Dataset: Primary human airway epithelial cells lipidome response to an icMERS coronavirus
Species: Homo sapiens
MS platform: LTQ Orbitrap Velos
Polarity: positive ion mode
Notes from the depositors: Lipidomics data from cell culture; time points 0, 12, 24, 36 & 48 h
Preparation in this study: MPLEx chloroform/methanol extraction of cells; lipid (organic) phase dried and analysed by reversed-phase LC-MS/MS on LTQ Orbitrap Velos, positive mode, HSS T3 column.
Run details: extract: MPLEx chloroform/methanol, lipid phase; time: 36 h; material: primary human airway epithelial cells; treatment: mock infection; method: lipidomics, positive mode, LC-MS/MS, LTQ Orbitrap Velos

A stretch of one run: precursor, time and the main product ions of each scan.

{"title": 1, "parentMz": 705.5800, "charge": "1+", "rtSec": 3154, "masses": [125.0000, 184.0736, 185.0773, 186.0779], "heights": [2, 100, 25, 10]}

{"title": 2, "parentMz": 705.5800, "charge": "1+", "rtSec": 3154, "masses": [184.0358, 185.0716, 186.0343, 686.6745, 687.6923], "heights": [100, 31, 12, 4, 16]}

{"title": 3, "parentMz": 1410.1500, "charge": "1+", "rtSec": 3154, "masses": [98.9844, 104.1071, 125.0000, 184.0736, 185.0772, 186.0779], "heights": [2, 2, 5, 100, 22, 11]}

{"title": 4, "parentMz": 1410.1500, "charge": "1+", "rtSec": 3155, "masses": [686.7185, 687.7660, 703.7241, 704.7410, 705.7263, 706.7231, 707.6859, 718.8130, 719.6808, 720.7944, 886.8926, 887.8129, 888.7635, 889.7468, 890.8070], "heights": [2, 3, 28, 84, 100, 66, 21, 4, 4, 3, 12, 41, 70, 71, 26]}

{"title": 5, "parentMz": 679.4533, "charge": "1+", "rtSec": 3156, "masses": [184.0737, 185.0772, 493.2513, 495.2666, 549.3138, 551.3294, 567.3233, 605.3768, 661.4392], "heights": [98, 13, 24, 13, 98, 9, 3, 100, 32]}

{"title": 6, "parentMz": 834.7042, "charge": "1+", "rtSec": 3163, "masses": [184.0405, 356.1787, 563.4330, 647.6151, 660.5331, 662.6023, 674.6047, 675.5592, 676.5613, 692.6062, 702.8706, 703.6549, 704.5739, 720.6110, 788.6886, 816.7393], "heights": [9, 2, 7, 9, 5, 4, 5, 48, 25, 4, 5, 100, 18, 10, 6, 4]}

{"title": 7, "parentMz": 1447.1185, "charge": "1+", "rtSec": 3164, "masses": [685.7974, 703.0239, 703.7122, 704.6969, 717.7913, 742.6775, 743.6816, 744.6758, 758.6366, 886.7522, 925.6984, 927.0789, 927.7570], "heights": [3, 3, 56, 2, 4, 3, 7, 91, 8, 3, 2, 14, 100]}

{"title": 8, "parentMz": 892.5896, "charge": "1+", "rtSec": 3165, "masses": [423.3631, 564.4813, 584.4739, 607.6241, 630.5688, 632.6998, 673.3661, 703.6042, 747.4116, 756.7399, 760.8234, 761.7679, 775.8792, 787.8250, 811.7003, 832.8159, 833.6844, 834.7487, 858.8010, 859.7162, 874.9398, 875.8735], "heights": [11, 7, 8, 9, 10, 34, 6, 9, 9, 6, 30, 100, 10, 12, 12, 9, 21, 12, 13, 11, 41, 20]}

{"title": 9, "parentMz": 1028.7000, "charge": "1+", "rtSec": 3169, "masses": [410.7170, 502.5750, 522.6846, 523.6935, 524.7250, 540.7511, 541.6893, 542.6140, 543.4677, 673.5380, 686.8107, 702.1671, 702.9940, 703.9297, 704.7157, 845.8585, 864.9800, 865.9187, 866.8518, 969.3043, 1010.8600, 1011.8221], "heights": [4, 4, 14, 15, 19, 24, 84, 100, 6, 4, 4, 4, 26, 15, 33, 11, 8, 22, 62, 5, 28, 5]}

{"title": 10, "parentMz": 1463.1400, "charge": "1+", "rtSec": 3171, "masses": [703.6630, 704.6637, 705.7020, 706.7472, 718.7710, 719.7397, 731.6896, 732.7045, 744.6874, 756.7227, 757.7275, 758.6420, 759.6792, 760.6887, 772.7617, 774.7457, 939.8124, 940.7600, 941.7657, 942.7478, 943.7756, 1404.2253], "heights": [51, 18, 14, 9, 5, 4, 5, 5, 4, 8, 18, 28, 18, 75, 5, 12, 5, 19, 39, 40, 100, 6]}

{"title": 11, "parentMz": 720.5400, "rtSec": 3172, "masses": [183.9957, 184.9818, 185.9671, 536.5745, 660.5504, 661.5787, 702.5868], "heights": [100, 20, 5, 3, 12, 8, 3]}

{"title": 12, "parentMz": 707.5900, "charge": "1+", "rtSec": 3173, "masses": [124.9998, 184.0735, 185.0772, 186.0779, 187.0812, 340.3217], "heights": [3, 100, 38, 41, 11, 2]}

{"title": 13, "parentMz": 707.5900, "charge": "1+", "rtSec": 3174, "masses": [184.0275, 185.0140, 185.9970, 187.0317, 340.2475, 583.6957, 688.7258, 689.6338], "heights": [100, 44, 50, 12, 8, 4, 3, 28]}

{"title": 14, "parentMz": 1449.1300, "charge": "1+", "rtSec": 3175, "masses": [703.6819, 704.6805, 705.7501, 718.6604, 719.6487, 730.7412, 731.6525, 732.6974, 733.6691, 744.6810, 745.7073, 746.6949, 758.7258, 759.7250, 760.7198, 886.8867, 927.7743, 928.7672, 929.7722, 1390.3275], "heights": [43, 48, 26, 17, 14, 15, 9, 3, 2, 49, 76, 39, 5, 7, 5, 2, 51, 100, 73, 5]}

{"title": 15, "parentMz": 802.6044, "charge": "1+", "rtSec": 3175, "masses": [184.0329, 184.9939, 444.2330, 504.4169, 524.4485, 597.5392, 603.6223, 604.6976, 617.6099, 619.6179, 653.6501, 661.6204, 682.5328, 683.6847, 714.5742, 742.6354, 743.5948, 744.6879, 767.4351, 768.7341, 784.7185, 785.7623], "heights": [93, 7, 3, 8, 3, 2, 71, 4, 20, 13, 3, 3, 3, 13, 2, 7, 100, 9, 4, 2, 34, 7]}

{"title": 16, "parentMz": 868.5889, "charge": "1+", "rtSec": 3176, "masses": [207.0914, 349.4030, 353.2894, 356.1103, 547.5135, 561.5282, 586.3286, 599.6213, 608.6564, 626.6379, 677.5979, 683.7766, 751.8966, 755.6261, 764.7628, 792.9962, 808.7528, 809.6262, 810.9551, 822.7312, 850.8013, 851.7726], "heights": [11, 14, 11, 9, 13, 10, 9, 9, 9, 12, 11, 34, 11, 34, 12, 17, 19, 18, 19, 13, 100, 18]}

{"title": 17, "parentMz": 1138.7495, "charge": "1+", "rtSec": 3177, "masses": [563.2617, 619.3734, 675.4210, 728.3137, 729.3054, 731.4843, 784.3801, 785.3455, 787.4978, 840.1320, 841.3807, 842.2970, 843.6960, 896.9124, 897.5822, 935.7336, 953.5112], "heights": [17, 30, 46, 9, 92, 64, 17, 100, 16, 8, 99, 5, 11, 12, 28, 2, 11]}

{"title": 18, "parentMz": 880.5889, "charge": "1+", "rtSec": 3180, "masses": [308.1526, 356.0570, 490.5730, 545.7191, 556.6521, 580.5011, 603.7390, 638.4225, 697.5687, 719.7118, 760.6931, 762.6113, 765.8702, 782.9238, 803.9634, 820.3882, 821.7866, 822.7732, 845.6591, 858.3983, 862.8035, 863.6826], "heights": [32, 13, 26, 14, 29, 12, 16, 20, 15, 17, 15, 29, 24, 22, 28, 16, 30, 39, 24, 16, 100, 36]}

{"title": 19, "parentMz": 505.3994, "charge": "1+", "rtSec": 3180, "masses": [221.1776, 237.2743, 250.2272, 266.1898, 267.2784, 377.2988, 385.4169, 387.4023, 431.4056, 445.3833, 446.2624, 447.4458, 449.4518, 459.4974, 461.5056, 463.5054, 469.5166, 477.5688, 487.5796, 488.4813, 489.9020, 496.6533], "heights": [6, 4, 5, 5, 7, 4, 8, 24, 4, 10, 5, 5, 13, 10, 5, 10, 14, 5, 100, 21, 5, 8]}

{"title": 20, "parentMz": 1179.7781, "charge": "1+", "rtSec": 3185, "masses": [416.4351, 543.7743, 555.4844, 561.3884, 597.6155, 648.8691, 659.4309, 701.6597, 768.7416, 791.7209, 825.5773, 826.4448, 937.3042, 1058.6349, 1080.3125, 1091.9069, 1093.1260, 1116.1361, 1123.9056, 1124.8090, 1162.0708, 1163.0114], "heights": [18, 25, 17, 14, 14, 14, 16, 17, 13, 25, 37, 100, 18, 17, 13, 14, 19, 17, 12, 14, 49, 19]}

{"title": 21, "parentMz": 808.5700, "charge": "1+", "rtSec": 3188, "masses": [184.0187, 222.0447, 425.2382, 477.4542, 537.4084, 550.4185, 606.5498, 607.4844, 620.5223, 621.5095, 622.5953, 625.6462, 636.6135, 648.5387, 649.6121, 650.5167, 666.4984, 678.6486, 694.5941, 749.6758, 762.7145, 790.6813], "heights": [65, 11, 6, 6, 52, 5, 13, 5, 15, 79, 7, 5, 6, 13, 40, 100, 56, 17, 7, 9, 36, 9]}

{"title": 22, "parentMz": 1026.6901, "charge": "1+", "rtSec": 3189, "masses": [400.1068, 522.5346, 540.5819, 701.6838, 702.6512, 864.1523, 864.7599, 1008.8507], "heights": [3, 22, 100, 2, 18, 4, 42, 12]}

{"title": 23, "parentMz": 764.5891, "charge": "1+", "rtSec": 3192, "masses": [95.0859, 104.1067, 109.1012, 155.0106, 162.9758, 184.0734, 185.0775, 186.0765, 211.0369, 384.9008, 467.2274, 582.4326, 624.5038, 667.4598, 699.2690, 704.5728], "heights": [3, 3, 2, 3, 2, 100, 13, 3, 3, 2, 2, 7, 9, 3, 2, 3]}

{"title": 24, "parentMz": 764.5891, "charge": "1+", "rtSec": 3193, "masses": [184.1001, 578.6248, 579.5887, 580.5847, 582.5184, 583.5599, 603.5995, 604.6844, 623.5262, 624.5813, 625.6649, 629.7250, 667.5714, 705.6908, 706.6311, 707.6224, 708.5142, 721.8972, 722.8485, 730.8684, 747.6620, 748.6213], "heights": [11, 18, 10, 31, 6, 5, 25, 9, 5, 55, 8, 4, 8, 3, 10, 100, 2, 9, 4, 3, 22, 5]}

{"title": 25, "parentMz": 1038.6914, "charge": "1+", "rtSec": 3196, "masses": [412.2654, 436.3005, 516.6901, 533.9688, 534.6615, 552.6005, 561.2422, 585.6218, 669.1289, 684.5326, 696.6984, 714.6215, 778.5736, 858.7985, 874.5377, 876.2430, 876.8658, 897.7029, 980.9456, 1006.9541, 1008.6644, 1020.8940], "heights": [2, 2, 5, 4, 43, 5, 3, 4, 3, 3, 6, 3, 2, 8, 2, 4, 15, 4, 9, 2, 6, 100]}

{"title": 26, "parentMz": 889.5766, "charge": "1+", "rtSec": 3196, "masses": [90.9998, 102.0784, 160.1141, 184.0736, 185.0775, 214.9536, 253.7941, 283.0199, 283.0858, 285.0254, 298.9929, 345.2736, 352.7595, 433.0118, 480.1458, 490.8423, 504.3803, 511.3215, 651.9406, 826.1123, 848.3300], "heights": [2, 3, 3, 100, 7, 3, 3, 5, 3, 5, 6, 3, 3, 3, 3, 3, 3, 4, 3, 3, 3]}

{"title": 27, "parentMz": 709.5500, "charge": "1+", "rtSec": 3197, "masses": [184.0630, 185.0575, 186.0623, 187.0527], "heights": [100, 35, 25, 3]}

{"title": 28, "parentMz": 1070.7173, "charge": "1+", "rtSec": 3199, "masses": [498.3375, 566.5909, 584.6077, 746.6760, 756.8318, 757.7092, 908.2585, 908.8622, 1052.9681], "heights": [5, 15, 100, 20, 2, 4, 10, 33, 7]}

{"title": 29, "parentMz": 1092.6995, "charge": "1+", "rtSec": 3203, "masses": [347.0951, 365.1048, 509.1471, 527.1586, 768.5957, 930.6489, 931.6509, 1092.7025], "heights": [1, 1, 2, 3, 2, 46, 9, 100]}

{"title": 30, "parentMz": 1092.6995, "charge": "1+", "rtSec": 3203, "masses": [930.7949, 931.8002], "heights": [100, 72]}

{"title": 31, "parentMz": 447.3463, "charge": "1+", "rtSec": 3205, "masses": [85.1089, 99.1066, 141.0828, 149.0840, 289.1042, 289.7952, 307.1919], "heights": [17, 15, 61, 4, 100, 3, 29]}

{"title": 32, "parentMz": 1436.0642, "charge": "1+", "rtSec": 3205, "masses": [706.6531, 707.6469, 720.6863, 721.8119, 730.6467, 731.6613, 732.5247, 744.7068, 745.7684, 889.7639, 890.7767, 913.7747, 914.8398, 1377.1188, 1378.2118], "heights": [94, 61, 16, 11, 100, 74, 2, 15, 10, 4, 5, 7, 5, 3, 8]}

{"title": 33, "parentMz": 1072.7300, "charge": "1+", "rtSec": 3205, "masses": [470.2013, 499.4894, 566.8013, 567.7112, 568.6785, 584.6711, 585.7048, 586.6613, 587.2921, 730.9272, 747.0699, 748.0327, 748.8638, 908.5502, 909.6550, 910.8191, 911.8395, 975.0424, 1013.0790, 1014.2592, 1053.6300, 1054.8821], "heights": [4, 9, 10, 15, 12, 56, 100, 100, 3, 3, 16, 26, 20, 9, 16, 90, 4, 3, 5, 6, 4, 21]}

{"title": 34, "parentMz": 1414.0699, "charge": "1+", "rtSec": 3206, "masses": [706.6514, 707.6272, 708.6223, 720.6814, 721.6664, 722.6858, 889.7048, 890.6782, 891.7512, 1354.1521, 1355.1719], "heights": [75, 100, 48, 12, 15, 8, 3, 6, 3, 2, 4]}

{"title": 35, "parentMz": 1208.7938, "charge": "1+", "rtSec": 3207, "masses": [257.2319, 619.5226, 671.5059, 675.4998, 693.5575, 727.5375, 731.6517, 749.6859, 783.6183, 787.5957, 837.5490, 839.6541, 847.9351, 892.8396, 893.6024, 899.8790, 949.4962, 950.2273, 1005.5178, 1095.9810, 1135.1395, 1191.1091], "heights": [9, 7, 7, 19, 4, 33, 19, 13, 65, 10, 43, 14, 4, 21, 75, 4, 100, 6, 19, 5, 5, 35]}

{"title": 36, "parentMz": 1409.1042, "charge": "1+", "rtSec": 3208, "masses": [703.5995, 704.5784, 706.6134, 717.6342, 720.6259, 809.7566, 889.6442, 890.6218], "heights": [65, 2, 78, 4, 8, 2, 100, 2]}

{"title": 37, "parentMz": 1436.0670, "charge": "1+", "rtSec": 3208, "masses": [705.6895, 706.6218, 707.6324, 720.7039, 729.7155, 730.6056, 731.6307, 732.6064, 744.6172, 889.7382, 913.6870, 914.9365, 915.8580, 1377.2450], "heights": [4, 99, 4, 14, 4, 100, 3, 4, 14, 8, 7, 3, 4, 6]}

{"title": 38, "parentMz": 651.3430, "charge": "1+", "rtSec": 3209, "masses": [277.2610, 295.2531, 321.9932, 371.0616, 594.5640, 595.4430, 632.1085, 632.9056, 634.2635, 634.9437], "heights": [8, 65, 33, 4, 2, 3, 3, 9, 100, 2]}

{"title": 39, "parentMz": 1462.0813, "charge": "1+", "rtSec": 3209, "masses": [706.0328, 706.6553, 707.5703, 720.6525, 730.6780, 731.6932, 732.6962, 744.7734, 756.6569, 757.6064, 758.6691, 770.7223, 889.7700, 939.7682, 940.7743, 941.8209, 1403.2979], "heights": [6, 81, 3, 13, 8, 7, 3, 3, 100, 3, 3, 14, 5, 7, 2, 2, 7]}

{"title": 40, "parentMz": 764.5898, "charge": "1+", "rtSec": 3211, "masses": [184.0775, 578.6134, 579.5822, 584.7493, 623.7747, 706.6155, 707.4662, 746.7844], "heights": [6, 4, 17, 4, 11, 100, 2, 2]}

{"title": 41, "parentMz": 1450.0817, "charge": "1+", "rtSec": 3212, "masses": [705.7614, 706.6565, 707.6666, 720.6936, 721.7206, 744.6410, 745.6780, 746.5873, 758.7267, 759.6698, 829.8320, 889.8007, 890.7526, 927.8016, 928.8458, 1392.2720], "heights": [2, 93, 61, 16, 13, 100, 74, 3, 10, 7, 3, 5, 2, 3, 5, 6]}

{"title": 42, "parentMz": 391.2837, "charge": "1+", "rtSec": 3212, "masses": [113.0713, 148.9943, 166.9832, 191.2067, 260.9933, 279.0961, 373.3664], "heights": [38, 89, 19, 2, 29, 100, 25]}

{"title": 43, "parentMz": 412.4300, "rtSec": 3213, "masses": [106.9091, 109.1016, 121.9577, 125.0596, 160.8854, 173.2223, 184.0761, 197.8721, 230.1592, 256.9419, 262.1203, 282.3126, 284.2884, 300.3260, 301.1422, 327.0446, 340.3916, 366.4101, 370.3680, 391.4536, 394.4045, 395.3882], "heights": [12, 31, 11, 12, 11, 11, 12, 11, 11, 12, 11, 13, 15, 87, 76, 11, 19, 39, 42, 12, 100, 85]}

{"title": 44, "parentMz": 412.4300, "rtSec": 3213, "masses": [269.3143, 284.3307, 300.3668, 301.1762, 311.3224, 313.2971, 323.3770, 324.2710, 328.4001, 351.7349, 354.3656, 356.1862, 359.4358, 367.4290, 368.3605, 376.4005, 377.4107, 380.4156, 384.3792, 394.3861, 395.4246, 396.4722], "heights": [3, 3, 39, 11, 3, 6, 3, 5, 4, 10, 4, 5, 3, 6, 5, 3, 4, 6, 40, 83, 100, 9]}

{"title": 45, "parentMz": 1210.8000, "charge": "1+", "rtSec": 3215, "masses": [638.5394, 676.4912, 728.5126, 729.5168, 732.5770, 750.5822, 783.3506, 784.5682, 785.4830, 838.6702, 839.5369, 840.7124, 841.8049, 893.6575, 894.6045, 895.6636, 896.6614, 950.3313, 951.6226, 1007.7643, 1063.6548, 1193.0537], "heights": [14, 18, 57, 18, 28, 19, 16, 49, 60, 58, 39, 17, 14, 50, 99, 70, 19, 49, 100, 45, 22, 80]}

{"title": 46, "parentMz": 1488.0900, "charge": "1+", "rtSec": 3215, "masses": [706.5956, 707.6661, 720.6294, 730.6075, 731.6495, 732.6276, 744.6830, 745.7087, 756.6421, 757.6683, 758.7242, 770.7898, 771.7625, 780.5391, 782.0186, 782.6794, 783.7462, 796.7515, 889.7444, 965.7644, 1428.2355, 1429.1995], "heights": [86, 4, 12, 15, 17, 11, 16, 2, 25, 21, 12, 5, 3, 3, 10, 100, 3, 15, 6, 7, 2, 7]}

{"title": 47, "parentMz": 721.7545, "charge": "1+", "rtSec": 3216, "masses": [184.0445, 185.1110, 186.1103, 355.4252, 362.2676, 365.3639, 368.4071, 369.4168, 370.2797, 390.3664, 539.5632, 581.5306, 646.7161, 648.6573, 662.4542, 663.5792, 664.5764, 665.9257, 677.4696, 704.7894, 705.5853], "heights": [54, 3, 2, 3, 5, 6, 100, 95, 2, 2, 5, 2, 2, 3, 2, 18, 4, 2, 3, 14, 16]}

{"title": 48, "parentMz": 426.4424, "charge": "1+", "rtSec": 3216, "masses": [396.4210, 408.4203], "heights": [6, 100]}

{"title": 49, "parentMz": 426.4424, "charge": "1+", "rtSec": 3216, "masses": [408.4704, 409.3871, 426.4486], "heights": [100, 7, 15]}

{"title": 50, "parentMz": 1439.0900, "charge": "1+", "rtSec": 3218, "masses": [706.6486, 707.6334, 708.6314, 709.5832, 720.6639, 721.6832, 722.7194, 730.6346, 731.6714, 732.6585, 733.7278, 745.7945, 746.6771, 747.6547, 889.8302, 890.7845, 915.5187, 916.7053, 1379.2402, 1380.0917], "heights": [88, 60, 15, 4, 14, 9, 3, 10, 24, 100, 55, 3, 13, 7, 4, 5, 8, 4, 5, 7]}

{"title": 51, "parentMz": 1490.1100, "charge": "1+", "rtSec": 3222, "masses": [706.6599, 707.6503, 708.6422, 720.7269, 721.7245, 732.7018, 733.6842, 734.6466, 744.6520, 745.7609, 746.7579, 756.7435, 757.6674, 758.6829, 771.6892, 782.6615, 783.7068, 784.7140, 796.6962, 797.6902, 1430.2417, 1431.1924], "heights": [65, 77, 21, 7, 12, 41, 47, 14, 8, 10, 9, 35, 53, 22, 10, 71, 100, 35, 10, 13, 9, 9]}

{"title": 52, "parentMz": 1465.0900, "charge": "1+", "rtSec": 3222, "masses": [706.6248, 707.6555, 708.6574, 709.6169, 720.6511, 721.6770, 722.6255, 731.6849, 732.6317, 733.6587, 734.6261, 746.6826, 756.6337, 757.6642, 758.6561, 759.6373, 770.6722, 771.6903, 772.6724, 915.6798, 1405.1403, 1406.1915], "heights": [65, 82, 58, 12, 10, 13, 10, 11, 100, 63, 9, 19, 53, 99, 97, 25, 8, 16, 15, 11, 10, 8]}

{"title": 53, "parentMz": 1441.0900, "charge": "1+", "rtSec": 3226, "masses": [706.6558, 707.6576, 708.6418, 709.6256, 720.5925, 721.6608, 722.6840, 723.7029, 732.6442, 733.6605, 734.6622, 735.6199, 746.7469, 747.6526, 748.6515, 749.6608, 890.7020, 891.7896, 916.7339, 917.6633, 1381.3401, 1382.2988], "heights": [56, 97, 72, 16, 7, 14, 10, 3, 54, 100, 90, 27, 6, 18, 11, 4, 6, 5, 6, 7, 7, 6]}

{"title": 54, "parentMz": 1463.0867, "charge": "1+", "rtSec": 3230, "masses": [706.7015, 707.6837, 708.6281, 720.7594, 730.6573, 731.9294, 732.6924, 733.6141, 746.7125, 756.6702, 757.6890, 758.7596, 915.7670, 1405.2845], "heights": [11, 13, 4, 3, 3, 9, 100, 7, 14, 14, 18, 7, 7, 4]}

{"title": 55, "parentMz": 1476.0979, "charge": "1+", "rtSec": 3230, "masses": [706.6725, 718.7656, 719.6704, 730.6290, 731.7931, 732.6958, 733.7366, 743.6375, 744.6918, 745.7053, 746.6776, 756.7839, 757.6721, 758.7170, 770.7080, 784.7971, 915.6903, 927.7634, 1417.3243], "heights": [16, 3, 3, 4, 5, 86, 3, 2, 100, 6, 16, 2, 3, 16, 19, 2, 6, 7, 7]}

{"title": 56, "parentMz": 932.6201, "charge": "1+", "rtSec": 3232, "masses": [287.0648, 306.2809, 330.1295, 346.1112, 356.2145, 508.3026, 575.6821, 627.6619, 702.7917, 731.7529, 732.7876, 782.8230, 795.7059, 815.7535, 834.8063, 872.7362, 873.8132, 874.8248, 898.4786, 900.2412, 914.7693, 915.7124], "heights": [46, 16, 20, 15, 21, 14, 87, 14, 17, 14, 17, 17, 23, 25, 14, 13, 24, 27, 14, 20, 100, 23]}

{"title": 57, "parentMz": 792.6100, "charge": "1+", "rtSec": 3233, "masses": [121.8785, 146.9819, 178.8408, 184.0734, 185.0766, 241.0224, 260.0868, 282.9145, 327.4046, 335.1166, 356.8481, 587.5059, 609.4842, 700.3405, 708.4451, 733.4799, 781.8615], "heights": [4, 25, 3, 100, 11, 4, 3, 3, 4, 4, 4, 6, 16, 4, 3, 7, 3]}

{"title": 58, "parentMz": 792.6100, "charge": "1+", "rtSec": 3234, "masses": [184.0646, 184.9875, 493.4445, 509.3960, 604.7737, 605.7368, 606.6833, 607.7009, 609.5147, 616.5475, 633.6079, 634.5162, 650.5995, 651.5256, 694.5590, 707.6284, 733.5332, 734.6412, 756.6539, 758.6284, 774.7352, 775.7765], "heights": [15, 3, 3, 6, 3, 8, 8, 25, 11, 8, 5, 5, 4, 8, 3, 6, 100, 12, 4, 7, 13, 5]}

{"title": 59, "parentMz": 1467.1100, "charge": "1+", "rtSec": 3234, "masses": [706.7732, 732.6863, 733.6803, 734.6757, 735.6903, 746.7009, 747.6926, 748.6859, 749.7677, 760.7380, 916.7527, 917.7629, 1407.2487, 1408.2943], "heights": [3, 51, 100, 77, 21, 7, 13, 11, 2, 2, 5, 5, 3, 4]}

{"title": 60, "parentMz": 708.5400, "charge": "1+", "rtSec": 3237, "masses": [125.0000, 184.0735, 185.0772, 186.0779], "heights": [2, 100, 25, 11]}

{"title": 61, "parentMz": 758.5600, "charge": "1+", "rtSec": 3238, "masses": [184.0393, 184.9979, 185.9957, 503.0339], "heights": [100, 26, 10, 2]}

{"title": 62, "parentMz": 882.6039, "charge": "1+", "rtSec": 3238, "masses": [283.3171, 339.4134, 476.6678, 493.3564, 522.6141, 552.4514, 577.6376, 587.7271, 611.8890, 612.5825, 622.6718, 698.5143, 724.6832, 806.8346, 822.7388, 823.6914, 824.7255, 837.8295, 846.7695, 864.8883, 865.7494, 873.7531], "heights": [13, 14, 13, 23, 18, 16, 19, 13, 16, 15, 34, 18, 19, 16, 14, 45, 32, 13, 16, 100, 20, 21]}

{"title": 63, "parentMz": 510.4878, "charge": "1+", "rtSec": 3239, "masses": [184.1218, 454.5513, 492.5952, 493.5485], "heights": [3, 4, 100, 15]}
